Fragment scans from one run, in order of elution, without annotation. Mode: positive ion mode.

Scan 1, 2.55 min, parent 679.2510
strong (>30%): 337.104 365.136
medium (5-30%): 338.110 366.142
weak (<5%): 244.104 339.172 367.138 407.024 457.447 649.252

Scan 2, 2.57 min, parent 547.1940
strong (>30%): 337.105
medium (5-30%): 233.079 338.108
weak (<5%): 106.052 163.073 234.081 286.178 337.167 339.108 545.236

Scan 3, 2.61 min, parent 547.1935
strong (>30%): 337.105
medium (5-30%): 233.078 338.107
weak (<5%): 171.112 192.919 234.086 235.086 267.068 285.063 348.909

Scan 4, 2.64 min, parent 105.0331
strong (>30%): 104.043 105.036
medium (5-30%): 104.097 105.071

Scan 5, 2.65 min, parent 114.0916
strong (>30%): 114.090
medium (5-30%): 104.973

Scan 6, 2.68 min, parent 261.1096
strong (>30%): 149.095 167.103 183.100 188.151 189.128 202.102 207.133 209.148 225.157 243.148

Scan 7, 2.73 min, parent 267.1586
strong (>30%): 101.058 102.093 109.101 149.061 149.095 175.078 209.119 249.146 250.160 265.172

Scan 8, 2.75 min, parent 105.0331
strong (>30%): 105.033
medium (5-30%): 92.519 95.151

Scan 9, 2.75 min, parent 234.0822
strong (>30%): 173.079 217.103 234.083
medium (5-30%): 76.933 105.037 105.071 149.061 197.117 217.140 221.257

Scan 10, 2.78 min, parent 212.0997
strong (>30%): 149.059
medium (5-30%): 105.034 150.064 173.081 175.114
weak (<5%): 101.010 149.083 177.127 193.127 212.099

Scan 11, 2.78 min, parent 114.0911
strong (>30%): 114.090
medium (5-30%): 95.923

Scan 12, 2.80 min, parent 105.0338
strong (>30%): 101.538 105.034

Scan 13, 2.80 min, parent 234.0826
strong (>30%): 134.092 147.046 159.968 181.131 184.094 216.052 216.110 228.850 231.292 234.086

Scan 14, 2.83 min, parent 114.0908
strong (>30%): 113.965 114.056 114.091
medium (5-30%): 113.058

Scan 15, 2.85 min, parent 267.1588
strong (>30%): 249.155 251.186 267.156
medium (5-30%): 99.037 101.058 105.035 110.066 127.073 133.074 181.083

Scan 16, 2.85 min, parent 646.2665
strong (>30%): 149.057 315.128 337.105
medium (5-30%): 150.060 267.059 316.130 332.152 338.105 389.064 484.899

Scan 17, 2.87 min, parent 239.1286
strong (>30%): 82.998 89.059 105.031 117.093 138.040 163.075 164.084 183.071 219.086 239.125

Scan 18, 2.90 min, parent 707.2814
strong (>30%): 365.134
medium (5-30%): 75.081 118.089 312.176 337.107 350.038 353.076 366.136 409.050 588.326

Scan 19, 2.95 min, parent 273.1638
strong (>30%): 153.087 273.164
medium (5-30%): 97.098 106.105 135.081 149.060 199.056 239.126 249.048 267.055

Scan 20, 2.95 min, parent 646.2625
strong (>30%): 149.059 337.104
medium (5-30%): 125.036 315.123 331.155 333.152 365.145 366.137 511.078 631.381

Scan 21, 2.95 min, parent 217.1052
strong (>30%): 105.031 157.085 160.987 171.035 177.956 177.980 180.949 195.047 201.109 217.104

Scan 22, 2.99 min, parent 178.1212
strong (>30%): 121.045 149.982 160.099 178.120
medium (5-30%): 91.051 119.050 121.062 143.131 158.969 163.134

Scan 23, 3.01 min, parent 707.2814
strong (>30%): 365.136 366.136
medium (5-30%): 163.071 176.068 181.091 265.162 299.743 338.114 476.887 671.354

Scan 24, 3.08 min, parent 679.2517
strong (>30%): 337.104 365.136
medium (5-30%): 338.109 366.140
weak (<5%): 214.250 339.112 364.238 367.138 594.936 597.654

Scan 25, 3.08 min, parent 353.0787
strong (>30%): 129.048 163.072 164.111 185.107 187.993 202.102 237.105 300.996 307.184 331.209

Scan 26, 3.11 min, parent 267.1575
strong (>30%): 119.110 124.035 149.092 168.107 175.038 187.097 189.164 209.122 247.089 267.160

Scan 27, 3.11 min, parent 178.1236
strong (>30%): 123.081 143.103 147.048 178.122
medium (5-30%): 99.079 102.945 141.084 176.073

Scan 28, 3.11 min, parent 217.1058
strong (>30%): 83.085 97.063 99.045 101.128 111.076 132.097 157.103 184.102 204.056 217.104

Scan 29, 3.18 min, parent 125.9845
strong (>30%): 98.023 107.954 108.051 110.025

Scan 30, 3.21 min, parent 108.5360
strong (>30%): 87.001 96.014
medium (5-30%): 90.943

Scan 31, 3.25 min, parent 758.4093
strong (>30%): 245.124 245.129 319.077 337.108 344.186 365.138 445.237 588.307 599.259 758.409

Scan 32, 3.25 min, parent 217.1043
strong (>30%): 80.946 97.065 105.034 160.998 193.976 194.988 201.114 204.051 217.106
medium (5-30%): 201.137

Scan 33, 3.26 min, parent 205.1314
strong (>30%): 205.131
medium (5-30%): 83.958 105.032 106.037 159.100 164.027 178.116 189.109 195.049 197.011

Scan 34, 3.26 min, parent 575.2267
strong (>30%): 261.111 337.106 365.135
medium (5-30%): 156.152 318.789 338.112 366.143 371.076 435.080 462.658

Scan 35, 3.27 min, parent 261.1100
strong (>30%): 261.112
medium (5-30%): 95.091 115.977 143.996 169.096 201.117 205.092 207.101 217.049 226.145

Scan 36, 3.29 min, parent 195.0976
strong (>30%): 82.037 89.059 135.045 136.074 151.038 159.125 177.056 177.148 181.038

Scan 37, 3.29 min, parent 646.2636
strong (>30%): 149.061 337.106
medium (5-30%): 245.112 315.124 332.151 352.129 365.780 501.138 517.068 590.329

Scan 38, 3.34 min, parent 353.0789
strong (>30%): 97.990 101.062 117.091 172.027 176.039 273.063 313.062 334.179 337.881 351.217

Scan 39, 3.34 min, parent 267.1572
strong (>30%): 81.077 95.088 121.104 135.086 168.956 188.118 199.062 209.115 227.094 249.215

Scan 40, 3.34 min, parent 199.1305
strong (>30%): 99.043 116.962 153.092 155.074 157.083 176.969 177.979 181.086 183.106 183.152

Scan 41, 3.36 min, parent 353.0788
strong (>30%): 144.063 147.056 163.071 221.086 235.032 297.106 313.034 351.119 351.201 351.229

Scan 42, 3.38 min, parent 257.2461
strong (>30%): 121.104 125.136 130.123 175.088 179.173 186.155 239.149 239.182 240.151 257.242

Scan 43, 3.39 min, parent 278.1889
strong (>30%): 91.053 116.005 123.078 124.077 132.939 149.131 156.986 180.108 233.134 249.092

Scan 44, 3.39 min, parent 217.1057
strong (>30%): 97.990 105.031 125.056 160.988 175.096 197.008 200.095 207.058 215.019 217.105

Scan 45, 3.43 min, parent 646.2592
strong (>30%): 337.105
medium (5-30%): 148.949 149.059 150.062 261.134 323.105 331.151 365.141 552.996 644.343

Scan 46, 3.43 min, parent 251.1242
strong (>30%): 119.087 134.099 176.142 185.090 209.936 210.960 215.144 225.118 234.148 251.124

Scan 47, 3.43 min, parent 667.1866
strong (>30%): 337.107 351.204 353.076 353.203 355.276 369.188 458.072 502.736 520.101 527.019

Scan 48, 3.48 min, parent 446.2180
strong (>30%): 132.103 234.078 260.961 267.153 317.130 357.746
medium (5-30%): 225.142 238.997 275.113 381.918

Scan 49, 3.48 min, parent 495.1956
strong (>30%): 133.065 149.022 240.050 268.158 337.102 337.151 338.045 338.105 398.023 461.077

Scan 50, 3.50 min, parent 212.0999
strong (>30%): 105.033 149.060
medium (5-30%): 86.101 106.038 150.063 151.094 153.092 177.087 185.082
weak (<5%): 109.099

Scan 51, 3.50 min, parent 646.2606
strong (>30%): 149.060 337.103
medium (5-30%): 105.037 315.118 332.151 338.122 344.154 365.144 370.387 463.268

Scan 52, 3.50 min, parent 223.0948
strong (>30%): 223.096
medium (5-30%): 109.097 133.065 134.089 136.116 165.046 176.934 177.029 197.150 207.215

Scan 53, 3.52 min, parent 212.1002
strong (>30%): 105.034 149.060
medium (5-30%): 99.077 123.118 135.079 150.062 153.033 170.147 183.146 194.128

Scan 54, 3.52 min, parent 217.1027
strong (>30%): 196.055 217.100
medium (5-30%): 124.082 139.110 179.008 183.122 191.014 197.014 199.095 215.020

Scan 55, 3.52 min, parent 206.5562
strong (>30%): 105.033 109.101 143.110 189.117 190.122 195.049
medium (5-30%): 105.071 160.029 165.113 199.058

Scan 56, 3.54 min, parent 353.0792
strong (>30%): 225.166 257.166 261.035 264.079 275.008 282.087 294.074 294.166 351.215 353.076

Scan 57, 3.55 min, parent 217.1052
strong (>30%): 99.041 105.033 153.129 181.083 183.102 191.017 195.046 197.004 198.966 217.105

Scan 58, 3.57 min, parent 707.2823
strong (>30%): 365.135
medium (5-30%): 194.006 232.848 337.110 366.135 391.098 395.177 439.219 604.868 645.894

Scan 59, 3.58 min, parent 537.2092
strong (>30%): 337.107
medium (5-30%): 149.063 216.265 224.093 225.113 279.154 331.206 338.108 438.078 527.812

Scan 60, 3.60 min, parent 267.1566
strong (>30%): 107.084 109.064 137.136 207.101 249.139 249.168 267.159
medium (5-30%): 83.021 179.003 189.126

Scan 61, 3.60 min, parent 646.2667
strong (>30%): 149.060 315.119 337.106
medium (5-30%): 175.086 305.226 332.145 333.212 335.190 337.156 570.266

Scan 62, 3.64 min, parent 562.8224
strong (>30%): 118.085 195.111 247.088 250.053 251.127 339.106 351.125 353.098 365.128 456.002

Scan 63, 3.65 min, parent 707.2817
strong (>30%): 365.136
medium (5-30%): 81.032 161.993 164.082 211.769 299.030 338.103 338.187 366.136 473.074

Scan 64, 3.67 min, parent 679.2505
strong (>30%): 337.104 365.135
medium (5-30%): 338.109 366.140
weak (<5%): 186.125 364.986 367.151 401.094 448.827 545.751

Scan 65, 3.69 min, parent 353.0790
strong (>30%): 111.120 143.074 173.155 240.142 311.183 316.232 321.207 351.178 351.210 353.080

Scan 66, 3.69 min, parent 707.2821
strong (>30%): 365.135
medium (5-30%): 183.116 219.089 276.876 337.106 365.178 366.137 412.723 447.128 613.065

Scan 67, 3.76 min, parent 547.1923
strong (>30%): 337.105
medium (5-30%): 233.079 337.144 338.107 339.119
weak (<5%): 87.046 112.078 234.081 236.136 256.895

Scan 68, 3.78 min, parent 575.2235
strong (>30%): 337.104 365.135 366.141
medium (5-30%): 164.095 204.932 261.110 338.108 401.692 475.236 500.123

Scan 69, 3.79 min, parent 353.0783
strong (>30%): 177.130 183.095 184.210 272.154 295.166 351.219 353.081
medium (5-30%): 123.116 151.094 339.190

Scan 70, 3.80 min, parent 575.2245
strong (>30%): 365.135
medium (5-30%): 179.830 233.073 261.110 262.120 271.141 337.108 338.112 366.144 367.150

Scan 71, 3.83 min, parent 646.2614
strong (>30%): 149.060 315.127 332.151 337.107
medium (5-30%): 148.922 265.988 274.141 336.979 366.149 519.965

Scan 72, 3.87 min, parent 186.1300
strong (>30%): 77.005 84.958 95.084 116.002 123.078 126.036 145.106 148.956 163.115 167.114

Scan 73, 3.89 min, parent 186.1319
strong (>30%): 85.031 123.118 127.073 144.961 156.137 163.116 163.151 167.968 169.088 186.134

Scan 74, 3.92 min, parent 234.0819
strong (>30%): 105.031 115.033 151.982 161.930 175.059 180.012 189.096 201.986 213.108 234.082

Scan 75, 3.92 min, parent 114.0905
strong (>30%): 102.057 114.094
medium (5-30%): 87.894

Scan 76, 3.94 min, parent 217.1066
strong (>30%): 105.035 197.061 217.105
medium (5-30%): 111.041 115.077 150.060 157.946 166.077 204.051 207.049

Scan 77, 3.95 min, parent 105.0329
strong (>30%): 105.033
medium (5-30%): 104.073 105.065

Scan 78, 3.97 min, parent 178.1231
strong (>30%): 119.047 131.084 178.121
medium (5-30%): 91.053 128.958 146.954 172.032

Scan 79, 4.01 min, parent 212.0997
strong (>30%): 105.032 149.060
medium (5-30%): 143.998 150.065 167.106 169.114 175.999 184.172 199.856 201.066

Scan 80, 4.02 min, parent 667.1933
strong (>30%): 123.083 155.079 353.078 354.080 355.276 365.139 392.809 407.020 467.162 566.053

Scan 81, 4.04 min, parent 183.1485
strong (>30%): 93.073 97.971 124.031 131.973 141.964 147.966 156.137 159.968 169.060 173.079

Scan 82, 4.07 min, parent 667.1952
strong (>30%): 337.102 350.243 353.074 430.238
medium (5-30%): 88.080 203.112 355.282 383.185 391.043 423.240

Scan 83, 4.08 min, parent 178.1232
strong (>30%): 97.069 118.939 119.047 125.866 149.027 162.090 164.042 178.123

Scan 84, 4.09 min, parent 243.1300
strong (>30%): 103.927 105.035 109.064 111.116 114.065 143.103 168.120 207.101 209.152 222.068

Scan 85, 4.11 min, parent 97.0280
strong (>30%): 97.071

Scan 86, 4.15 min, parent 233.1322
strong (>30%): 105.033 129.071 156.993 176.073 179.000 187.081 190.095 211.015 213.979 233.133

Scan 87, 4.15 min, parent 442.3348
strong (>30%): 105.033 115.111 233.078 233.176 234.093 251.177 283.167 407.052 425.304 426.311

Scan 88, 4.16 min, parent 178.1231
strong (>30%): 91.053 119.047 143.003 151.084 158.969 161.097 178.121
medium (5-30%): 103.056

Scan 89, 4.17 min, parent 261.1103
strong (>30%): 261.111
medium (5-30%): 109.103 136.822 167.145 203.027 203.106 227.165 241.092 243.166 245.135

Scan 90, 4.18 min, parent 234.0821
strong (>30%): 234.084
medium (5-30%): 117.076 151.006 178.075 181.846 191.137 193.033 193.973 202.079 217.140

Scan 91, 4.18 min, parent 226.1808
strong (>30%): 105.035 149.059 175.035 226.181
medium (5-30%): 129.087 167.044 178.994 183.100 185.080 211.100

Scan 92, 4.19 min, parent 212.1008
strong (>30%): 105.032 149.059 150.062
medium (5-30%): 111.080 152.006 152.932 167.106 171.108 195.121 199.070

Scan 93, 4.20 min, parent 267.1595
strong (>30%): 267.158
medium (5-30%): 136.060 137.122 153.149 165.141 173.100 208.080 233.227 244.002 251.183

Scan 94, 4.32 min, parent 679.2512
strong (>30%): 337.106 365.136
medium (5-30%): 338.106 366.137
weak (<5%): 163.076 236.053 265.035 307.278 365.220 618.975

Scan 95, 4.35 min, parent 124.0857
strong (>30%): 124.086
medium (5-30%): 80.024

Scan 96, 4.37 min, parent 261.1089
strong (>30%): 134.073 147.123 219.136 225.151 242.133 261.108
medium (5-30%): 123.078 217.090 220.956 259.236

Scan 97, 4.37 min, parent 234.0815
strong (>30%): 86.092 95.086 109.064 137.961 157.083 173.100 175.041 176.052 199.137 234.081

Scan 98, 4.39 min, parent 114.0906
strong (>30%): 114.090
weak (<5%): 79.220

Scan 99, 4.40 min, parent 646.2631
strong (>30%): 315.128 337.106
medium (5-30%): 105.035 149.058 161.018 165.087 275.232 332.152 333.202 338.103

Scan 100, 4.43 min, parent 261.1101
strong (>30%): 261.113
medium (5-30%): 99.043 111.045 143.136 162.009 163.078 184.116 218.966 221.044 227.165

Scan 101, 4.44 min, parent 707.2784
strong (>30%): 337.108 365.136 366.143 367.146
medium (5-30%): 163.073 186.092 286.071 344.159 397.944 457.893

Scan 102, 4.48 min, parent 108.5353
strong (>30%): 86.005 98.510 106.958
medium (5-30%): 105.908

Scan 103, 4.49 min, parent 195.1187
strong (>30%): 107.051 135.044 136.074 154.972 161.132 176.163
medium (5-30%): 151.106 161.099 195.121

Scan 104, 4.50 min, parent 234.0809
strong (>30%): 165.023 171.097 179.003 185.045 186.953 202.009 217.049 217.111 224.948 234.079

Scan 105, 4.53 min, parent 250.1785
strong (>30%): 109.064 127.080 136.999 150.989 151.067 169.991 191.105 211.021 212.001 223.944

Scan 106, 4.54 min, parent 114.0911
strong (>30%): 86.060 114.091

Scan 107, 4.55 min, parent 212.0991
strong (>30%): 105.033 149.061 150.062
medium (5-30%): 121.104 147.130 151.070 154.077 188.075 195.123 196.183

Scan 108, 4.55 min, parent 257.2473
strong (>30%): 97.063 123.087 144.103 163.076 174.095 195.135 197.086 198.100 220.215 240.147

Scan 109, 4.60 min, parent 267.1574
strong (>30%): 135.079 137.061 153.100 174.100 209.088 209.119 231.065 231.156 256.042 267.158

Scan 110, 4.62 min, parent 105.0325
strong (>30%): 92.523 105.033

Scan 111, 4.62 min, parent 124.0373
strong (>30%): 82.026 83.059 100.870 109.034 124.035

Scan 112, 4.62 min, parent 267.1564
strong (>30%): 249.147 267.157
medium (5-30%): 101.063 107.084 121.104 159.084 183.100 207.132 210.138 245.124

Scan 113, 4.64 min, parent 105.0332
strong (>30%): 104.043 104.108 105.033 105.071

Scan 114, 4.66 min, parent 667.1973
strong (>30%): 115.086 337.098 351.199 352.117 352.878 353.079 354.074 589.320 650.408 652.427

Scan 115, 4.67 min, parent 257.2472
strong (>30%): 123.076 152.105 233.209 239.129 257.245
medium (5-30%): 153.058 163.070 164.072 197.994 219.222

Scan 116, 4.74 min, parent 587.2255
strong (>30%): 365.137
medium (5-30%): 125.096 175.004 223.091 273.105 338.116 359.247 369.744 528.147 541.048

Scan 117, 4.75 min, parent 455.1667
strong (>30%): 140.068 141.072 233.079
medium (5-30%): 123.041 149.068 216.122 245.080 316.712 339.904 340.055

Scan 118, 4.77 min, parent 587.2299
strong (>30%): 365.138
medium (5-30%): 100.964 132.097 167.086 303.021 337.105 338.110 349.207 375.281 539.007

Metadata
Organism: Homo sapiens
Instrument: maXis
Preparation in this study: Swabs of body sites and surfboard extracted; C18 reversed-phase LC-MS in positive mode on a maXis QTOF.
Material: surfboard surface swab
Method: C18 reversed phase, positive mode, maXis
Data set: Surferbiome Ireland
